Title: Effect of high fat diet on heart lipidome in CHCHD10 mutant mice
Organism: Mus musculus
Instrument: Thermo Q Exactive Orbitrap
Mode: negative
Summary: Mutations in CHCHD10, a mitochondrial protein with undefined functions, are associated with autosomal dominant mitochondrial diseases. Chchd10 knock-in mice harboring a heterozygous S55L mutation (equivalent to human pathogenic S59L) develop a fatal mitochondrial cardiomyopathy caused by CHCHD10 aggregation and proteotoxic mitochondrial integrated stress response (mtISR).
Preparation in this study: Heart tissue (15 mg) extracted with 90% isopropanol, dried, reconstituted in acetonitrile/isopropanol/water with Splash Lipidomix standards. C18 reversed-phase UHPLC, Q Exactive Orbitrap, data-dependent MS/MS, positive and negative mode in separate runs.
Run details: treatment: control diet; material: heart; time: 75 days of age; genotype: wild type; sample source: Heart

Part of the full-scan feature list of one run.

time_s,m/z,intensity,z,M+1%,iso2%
1008,998.687,5.5e5,1,67,-
1008,869.563,3.8e5,-,-,-
1008,231.931,2.9e5,-,-,-
1009,880.599,6.5e5,-,-,-
1009,339.199,2.9e5,-,-,-
1010,872.484,2.4e5,-,-,-
1011,851.521,3.1e5,-,-,-
1011,694.992,1.8e5,-,-,-
1013,787.945,2.7e5,-,-,-
1013,789.120,1.7e5,-,-,-
1013,327.233,1.5e5,-,-,-
1013,200.955,1.0e5,-,-,-
1014,758.513,6.1e5,1,58,72
1015,1365.976,6.0e5,-,-,-
1015,585.329,4.4e5,1,59,-
1015,208.644,9.0e4,-,-,-
1016,1585.125,4.0e5,-,-,-
1016,200.893,2.8e5,-,-,-
1016,1581.089,2.5e5,-,-,-
1016,860.544,1.6e5,-,-,-
1017,772.529,4.8e5,-,-,-
1017,902.553,4.8e5,1,47,-
1017,801.960,3.8e5,1,58,-
1017,834.647,3.4e5,-,-,-
1018,934.582,2.1e5,-,-,-
1018,200.768,1.1e5,-,-,-
1019,1579.089,6.4e5,-,-,-
1019,720.498,6.2e5,-,-,-
1019,1584.121,4.3e5,-,-,-
1019,803.147,3.0e5,-,-,-
1021,929.537,4.4e5,-,-,-
1021,215.390,6.7e4,-,-,-
1022,744.546,2.8e5,-,-,-
1022,1511.033,1.9e5,-,-,-
1022,203.855,8.3e4,-,-,-
1023,747.574,6.3e5,-,-,-
1023,829.661,3.6e5,-,-,-
1023,821.553,2.3e5,-,-,-
1023,207.397,1.4e5,-,-,-
1024,207.146,2.3e5,-,-,-
